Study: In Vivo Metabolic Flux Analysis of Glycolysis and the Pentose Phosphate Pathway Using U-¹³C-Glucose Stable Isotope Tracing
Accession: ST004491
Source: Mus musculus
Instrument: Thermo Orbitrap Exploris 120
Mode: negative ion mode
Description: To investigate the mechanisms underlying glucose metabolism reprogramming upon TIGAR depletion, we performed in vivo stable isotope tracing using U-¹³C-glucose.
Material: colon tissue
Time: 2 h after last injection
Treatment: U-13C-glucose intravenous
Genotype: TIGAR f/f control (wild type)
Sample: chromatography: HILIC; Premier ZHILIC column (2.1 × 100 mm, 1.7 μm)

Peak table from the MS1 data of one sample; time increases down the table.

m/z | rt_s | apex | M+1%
286.9473 | 333 | 2.9e5 | -
198.8933 | 333 | 2.8e5 | -
705.9998 | 333 | 2.8e5 | 54
328.9372 | 334 | 1.8e6 | 11
401.0255 | 334 | 1.7e6 | 23
197.8950 | 334 | 1.0e6 | 15
211.0013 | 334 | 1.0e6 | -
203.0866 | 334 | 9.0e5 | -
172.0008 | 334 | 8.4e5 | -
250.9727 | 334 | 6.8e5 | 12
75.0361 | 334 | 6.3e5 | -
271.9471 | 334 | 5.7e5 | -
134.0472 | 334 | 4.2e5 | -
119.0237 | 334 | 2.8e5 | -
437.1616 | 334 | 2.3e5 | -
202.0788 | 334 | 2.1e6 | -
99.0088 | 334 | 2.0e6 | -
119.0261 | 334 | 1.9e6 | -
216.9446 | 334 | 9.1e5 | 26
120.0294 | 334 | 4.6e5 | -
100.0121 | 334 | 4.3e5 | -
112.0121 | 334 | 2.7e5 | -
363.0334 | 334 | 2.6e5 | -
111.0088 | 334 | 1.4e6 | -
201.0710 | 334 | 6.3e5 | -
235.9789 | 334 | 3.3e5 | -
519.0536 | 335 | 2.0e6 | 26
344.0145 | 335 | 1.6e6 | 8
351.0532 | 335 | 6.2e5 | -
522.0639 | 335 | 5.4e5 | 38
314.0187 | 335 | 3.8e5 | -
348.0367 | 335 | 3.6e5 | -
577.0588 | 335 | 3.5e5 | 39
462.0668 | 335 | 2.7e5 | 35
172.0008 | 335 | 2.0e6 | -
180.9000 | 335 | 1.9e6 | -
695.0869 | 335 | 1.6e6 | 27
350.0499 | 335 | 9.7e5 | -
352.0566 | 335 | 7.8e5 | 22
133.0143 | 335 | 7.0e5 | -
